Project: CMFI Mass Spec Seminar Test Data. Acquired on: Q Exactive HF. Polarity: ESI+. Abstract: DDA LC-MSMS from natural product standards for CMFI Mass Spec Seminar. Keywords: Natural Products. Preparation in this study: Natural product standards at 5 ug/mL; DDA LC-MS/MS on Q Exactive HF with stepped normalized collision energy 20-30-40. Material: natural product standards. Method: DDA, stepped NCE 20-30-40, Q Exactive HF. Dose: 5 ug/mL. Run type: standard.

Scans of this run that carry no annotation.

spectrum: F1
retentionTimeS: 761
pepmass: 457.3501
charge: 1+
MZ: [50.816, 65.666, 86.657, 210.656, 264.672, 303.328, 457.348]
intensity: [59, 64, 53, 53, 55, 178, 1000]

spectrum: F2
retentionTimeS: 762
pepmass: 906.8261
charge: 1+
MZ: [90.977, 158.964, 226.951, 294.939, 303.336, 362.926, 430.913]
intensity: [456, 523, 1000, 50, 20, 218, 88]

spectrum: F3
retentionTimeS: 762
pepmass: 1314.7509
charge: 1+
MZ: [90.977, 158.964, 220.751, 226.951, 294.939, 362.926, 430.914, 498.901, 566.892, 634.869]
intensity: [197, 303, 28, 1000, 63, 294, 340, 113, 82, 28]

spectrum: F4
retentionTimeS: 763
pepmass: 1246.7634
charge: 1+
MZ: [90.977, 158.964, 226.952, 294.940, 362.926, 430.848, 430.914, 498.903, 566.889, 634.878]
intensity: [203, 315, 1000, 64, 293, 20, 340, 96, 54, 19]

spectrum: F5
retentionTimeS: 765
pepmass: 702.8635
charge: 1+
MZ: [90.977, 158.964, 226.951, 294.939, 362.926]
intensity: [698, 588, 1000, 30, 53]

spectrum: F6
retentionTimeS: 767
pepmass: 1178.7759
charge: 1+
MZ: [90.977, 158.964, 226.951, 294.940, 303.333, 362.926, 430.913, 449.860, 498.901, 566.887]
intensity: [255, 377, 1000, 60, 50, 310, 308, 12, 72, 40]

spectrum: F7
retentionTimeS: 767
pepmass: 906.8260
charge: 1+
MZ: [90.977, 158.964, 226.952, 294.938, 362.926, 430.915]
intensity: [436, 469, 1000, 57, 197, 84]

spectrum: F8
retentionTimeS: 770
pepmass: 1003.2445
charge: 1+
MZ: [90.977, 130.018, 158.964, 226.953, 727.696, 1003.241]
intensity: [158, 65, 87, 133, 69, 1000]

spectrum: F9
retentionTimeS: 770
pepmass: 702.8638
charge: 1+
MZ: [90.977, 158.964, 217.785, 217.811, 226.952, 294.939, 362.927]
intensity: [771, 625, 16, 12, 1000, 18, 52]

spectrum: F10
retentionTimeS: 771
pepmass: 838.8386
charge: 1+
MZ: [90.977, 158.964, 220.180, 226.951, 294.939, 362.926, 430.912]
intensity: [468, 466, 12, 1000, 49, 161, 48]

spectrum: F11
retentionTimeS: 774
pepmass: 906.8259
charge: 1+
MZ: [90.977, 158.964, 226.952, 227.790, 294.938, 362.926, 430.914]
intensity: [410, 448, 1000, 11, 48, 180, 83]

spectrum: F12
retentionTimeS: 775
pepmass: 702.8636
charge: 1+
MZ: [90.977, 158.964, 226.951, 294.939, 303.337, 362.926]
intensity: [760, 626, 1000, 29, 15, 49]

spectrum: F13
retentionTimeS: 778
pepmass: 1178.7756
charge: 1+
MZ: [90.977, 158.964, 226.951, 294.938, 303.310, 362.926, 362.978, 430.914, 498.903, 566.888]
intensity: [272, 383, 1000, 60, 18, 308, 13, 291, 58, 31]

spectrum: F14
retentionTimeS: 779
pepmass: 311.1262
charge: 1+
MZ: [102.924, 142.939, 175.034, 186.048, 246.310, 277.837, 303.343, 311.126]
intensity: [29, 1000, 233, 26, 28, 30, 52, 432]

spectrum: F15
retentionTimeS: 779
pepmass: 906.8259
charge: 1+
MZ: [90.977, 158.964, 226.951, 294.939, 362.926, 430.914]
intensity: [506, 547, 1000, 58, 197, 75]

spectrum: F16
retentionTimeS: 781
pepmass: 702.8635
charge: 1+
MZ: [90.977, 158.964, 226.951, 226.972, 294.939, 303.306, 303.348, 362.926]
intensity: [684, 608, 1000, 13, 28, 10, 11, 52]

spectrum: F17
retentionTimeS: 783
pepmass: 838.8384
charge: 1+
MZ: [90.977, 158.964, 217.783, 226.952, 294.939, 362.926, 430.915]
intensity: [485, 486, 21, 1000, 49, 173, 43]

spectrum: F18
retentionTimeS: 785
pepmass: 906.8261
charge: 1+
MZ: [90.977, 158.964, 226.951, 294.939, 303.324, 362.926, 430.914]
intensity: [430, 453, 1000, 59, 20, 197, 75]

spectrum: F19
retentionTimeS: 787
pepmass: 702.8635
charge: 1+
MZ: [90.977, 158.964, 226.952, 227.789, 294.938, 303.321, 362.926]
intensity: [651, 573, 1000, 10, 28, 17, 56]

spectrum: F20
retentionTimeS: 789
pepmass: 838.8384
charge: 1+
MZ: [90.977, 158.964, 221.765, 226.951, 227.786, 294.939, 362.926, 430.912]
intensity: [504, 500, 10, 1000, 12, 50, 194, 48]

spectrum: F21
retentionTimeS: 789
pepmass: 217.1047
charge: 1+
MZ: [62.982, 80.948, 90.977, 125.830, 217.104]
intensity: [90, 682, 165, 25, 1000]

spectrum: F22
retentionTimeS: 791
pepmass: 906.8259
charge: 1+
MZ: [90.977, 158.964, 226.952, 294.939, 362.926, 430.913]
intensity: [447, 494, 1000, 49, 204, 90]

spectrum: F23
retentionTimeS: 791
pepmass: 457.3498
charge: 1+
MZ: [66.923, 74.097, 122.973, 184.889, 184.979, 219.768, 252.876, 279.902, 303.327, 457.348]
intensity: [44, 50, 56, 106, 82, 165, 70, 57, 66, 1000]

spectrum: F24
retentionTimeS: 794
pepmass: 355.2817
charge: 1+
MZ: [62.926, 82.945, 90.977, 142.939, 196.102, 285.007, 303.317, 355.282]
intensity: [35, 63, 68, 449, 40, 51, 68, 1000]

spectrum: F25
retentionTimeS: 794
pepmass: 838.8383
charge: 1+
MZ: [90.977, 158.964, 217.799, 226.951, 294.939, 362.926, 430.914]
intensity: [467, 480, 17, 1000, 51, 169, 54]

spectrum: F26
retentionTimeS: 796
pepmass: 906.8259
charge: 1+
MZ: [90.977, 158.964, 226.125, 226.951, 227.782, 294.939, 362.926, 430.914]
intensity: [427, 431, 11, 1000, 11, 56, 201, 79]

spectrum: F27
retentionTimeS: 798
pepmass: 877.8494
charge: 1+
MZ: [90.977, 129.988, 158.964, 197.975, 226.951, 265.962, 310.994, 322.136, 362.925, 401.936]
intensity: [508, 557, 499, 169, 751, 1000, 70, 54, 91, 104]

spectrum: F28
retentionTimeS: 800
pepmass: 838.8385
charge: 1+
MZ: [90.977, 158.964, 217.794, 226.125, 226.951, 227.782, 294.939, 362.926, 430.914]
intensity: [524, 538, 25, 12, 1000, 13, 52, 163, 51]

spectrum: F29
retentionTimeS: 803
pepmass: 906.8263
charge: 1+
MZ: [90.977, 158.964, 219.752, 226.952, 294.939, 362.926, 430.914, 467.205]
intensity: [466, 516, 10, 1000, 48, 206, 87, 19]

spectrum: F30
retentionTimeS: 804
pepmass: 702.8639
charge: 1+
MZ: [90.977, 158.964, 216.985, 226.952, 227.785, 294.940, 362.927, 467.205]
intensity: [730, 581, 19, 1000, 11, 24, 53, 13]

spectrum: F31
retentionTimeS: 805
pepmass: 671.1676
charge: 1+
MZ: [51.910, 51.913, 62.982, 198.965, 224.945, 242.955, 311.090, 355.080, 399.179, 467.205]
intensity: [35, 12, 46, 215, 11, 120, 152, 254, 19, 1000]

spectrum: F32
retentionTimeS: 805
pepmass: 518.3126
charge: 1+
MZ: [57.071, 71.086, 74.097, 202.962, 220.973, 235.131, 243.988, 315.086, 333.098, 445.224]
intensity: [81, 59, 383, 988, 1000, 38, 35, 50, 254, 58]

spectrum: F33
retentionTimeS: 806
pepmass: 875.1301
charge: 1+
MZ: [62.982, 198.965, 198.985, 242.954, 303.309, 311.090, 355.080, 399.178, 467.205, 603.184]
intensity: [16, 139, 12, 68, 12, 117, 176, 13, 1000, 17]

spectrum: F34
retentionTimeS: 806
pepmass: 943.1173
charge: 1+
MZ: [90.977, 158.965, 198.965, 242.955, 303.333, 311.090, 355.079, 467.143, 467.205, 603.182]
intensity: [21, 17, 103, 65, 30, 88, 181, 15, 1000, 34]

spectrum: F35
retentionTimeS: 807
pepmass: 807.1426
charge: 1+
MZ: [62.982, 198.965, 242.955, 303.340, 311.090, 355.031, 355.080, 399.176, 467.205]
intensity: [24, 170, 81, 12, 100, 15, 194, 12, 1000]

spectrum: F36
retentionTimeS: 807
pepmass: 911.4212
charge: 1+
MZ: [198.965, 242.954, 311.090, 316.006, 355.080, 441.660, 467.130, 467.205]
intensity: [274, 137, 198, 25, 325, 25, 35, 1000]

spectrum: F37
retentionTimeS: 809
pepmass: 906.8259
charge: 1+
MZ: [90.977, 158.964, 220.198, 226.951, 294.938, 362.927, 430.913]
intensity: [472, 456, 14, 1000, 47, 196, 78]

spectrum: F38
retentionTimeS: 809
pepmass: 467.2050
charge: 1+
MZ: [51.910, 62.982, 116.992, 198.965, 224.944, 242.955, 303.347, 311.090, 355.080, 467.205]
intensity: [40, 331, 23, 891, 25, 419, 20, 509, 721, 1000]

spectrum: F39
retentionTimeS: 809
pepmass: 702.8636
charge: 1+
MZ: [90.977, 158.964, 217.149, 226.952, 294.939, 362.927]
intensity: [711, 636, 28, 1000, 25, 54]

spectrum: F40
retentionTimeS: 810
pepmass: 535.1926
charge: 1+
MZ: [51.911, 51.913, 62.982, 198.965, 219.770, 242.955, 303.323, 311.090, 355.079, 467.205]
intensity: [53, 33, 133, 388, 89, 176, 29, 214, 385, 1000]

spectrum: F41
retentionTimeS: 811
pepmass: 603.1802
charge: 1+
MZ: [62.983, 198.965, 242.956, 303.316, 311.089, 342.411, 348.393, 355.079, 467.205, 582.008]
intensity: [63, 382, 170, 156, 227, 45, 52, 322, 1000, 41]

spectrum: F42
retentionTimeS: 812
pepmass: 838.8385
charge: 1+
MZ: [90.977, 158.964, 218.228, 226.952, 227.777, 294.939, 362.926, 430.912]
intensity: [475, 497, 25, 1000, 10, 50, 189, 55]

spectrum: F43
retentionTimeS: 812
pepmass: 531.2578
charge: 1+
MZ: [59.027, 90.977, 142.939, 158.965, 216.930, 303.325, 363.249, 411.309, 451.301, 531.257]
intensity: [41, 56, 110, 37, 48, 15, 15, 109, 44, 1000]

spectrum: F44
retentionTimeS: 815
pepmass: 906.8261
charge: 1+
MZ: [90.977, 158.964, 217.259, 226.122, 226.951, 227.786, 294.939, 303.334, 362.926, 430.914]
intensity: [436, 478, 33, 10, 1000, 15, 56, 11, 245, 90]

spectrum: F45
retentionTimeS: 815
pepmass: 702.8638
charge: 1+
MZ: [90.977, 158.964, 226.952, 227.794, 294.939, 362.925]
intensity: [693, 609, 1000, 12, 30, 49]

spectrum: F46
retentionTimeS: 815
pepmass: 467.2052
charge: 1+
MZ: [51.911, 62.982, 198.965, 242.954, 269.731, 303.331, 311.091, 329.370, 355.080, 467.205]
intensity: [49, 308, 880, 316, 50, 105, 453, 43, 726, 1000]

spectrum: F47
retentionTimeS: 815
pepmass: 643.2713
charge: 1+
MZ: [63.919, 75.927, 142.939, 216.778, 303.314, 455.335, 495.328, 575.284]
intensity: [36, 20, 23, 176, 43, 126, 35, 1000]

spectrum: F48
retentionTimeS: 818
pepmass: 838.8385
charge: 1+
MZ: [90.977, 158.964, 226.951, 294.939, 303.311, 362.926, 430.914]
intensity: [443, 480, 1000, 48, 12, 163, 49]

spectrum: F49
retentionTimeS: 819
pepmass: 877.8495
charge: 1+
MZ: [62.982, 90.977, 129.988, 158.964, 197.975, 226.952, 265.962, 401.936, 405.994, 622.432]
intensity: [66, 477, 627, 451, 156, 892, 1000, 129, 66, 59]

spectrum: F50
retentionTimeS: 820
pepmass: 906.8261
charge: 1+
MZ: [90.977, 158.964, 226.952, 294.939, 303.313, 303.347, 362.926, 430.914]
intensity: [442, 509, 1000, 49, 12, 11, 205, 79]

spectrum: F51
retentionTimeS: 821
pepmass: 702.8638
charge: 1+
MZ: [90.977, 158.964, 216.768, 226.124, 226.951, 294.938, 362.926]
intensity: [637, 594, 22, 10, 1000, 25, 51]

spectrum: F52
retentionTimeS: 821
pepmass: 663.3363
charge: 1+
MZ: [124.047, 211.835, 218.214, 256.721, 270.744, 284.930, 285.883, 303.334, 543.386, 663.334]
intensity: [37, 36, 195, 33, 38, 38, 40, 64, 176, 1000]

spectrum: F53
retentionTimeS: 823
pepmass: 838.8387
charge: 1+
MZ: [90.977, 158.964, 226.951, 294.938, 362.926, 430.915]
intensity: [483, 508, 1000, 56, 178, 46]

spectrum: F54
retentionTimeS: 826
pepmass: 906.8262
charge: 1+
MZ: [90.977, 158.964, 221.773, 226.951, 294.939, 362.926, 430.914, 498.900]
intensity: [442, 466, 12, 1000, 59, 212, 84, 11]

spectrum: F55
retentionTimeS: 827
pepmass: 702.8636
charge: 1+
MZ: [90.977, 158.964, 226.121, 226.952, 226.972, 294.940, 303.329, 362.926]
intensity: [662, 568, 10, 1000, 14, 24, 11, 48]

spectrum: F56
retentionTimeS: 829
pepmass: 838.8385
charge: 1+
MZ: [90.977, 158.964, 226.951, 227.776, 294.939, 362.926, 430.912]
intensity: [428, 451, 1000, 10, 53, 197, 54]

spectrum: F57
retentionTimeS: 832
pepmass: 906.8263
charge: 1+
MZ: [90.977, 158.964, 221.771, 226.952, 294.939, 362.926, 430.914]
intensity: [425, 497, 13, 1000, 51, 208, 81]

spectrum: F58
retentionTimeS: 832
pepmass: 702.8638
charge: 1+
MZ: [90.977, 158.964, 226.952, 227.779, 294.939, 303.332, 362.926]
intensity: [742, 626, 1000, 10, 20, 21, 57]

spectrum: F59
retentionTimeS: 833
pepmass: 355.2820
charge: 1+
MZ: [60.031, 68.935, 82.946, 90.977, 303.327, 304.739, 355.282]
intensity: [41, 49, 81, 125, 55, 43, 1000]

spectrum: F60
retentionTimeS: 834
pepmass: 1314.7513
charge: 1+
MZ: [90.977, 158.964, 226.952, 294.938, 362.926, 430.914, 498.902, 566.889, 634.873, 702.861]
intensity: [194, 308, 1000, 54, 331, 345, 129, 80, 34, 19]
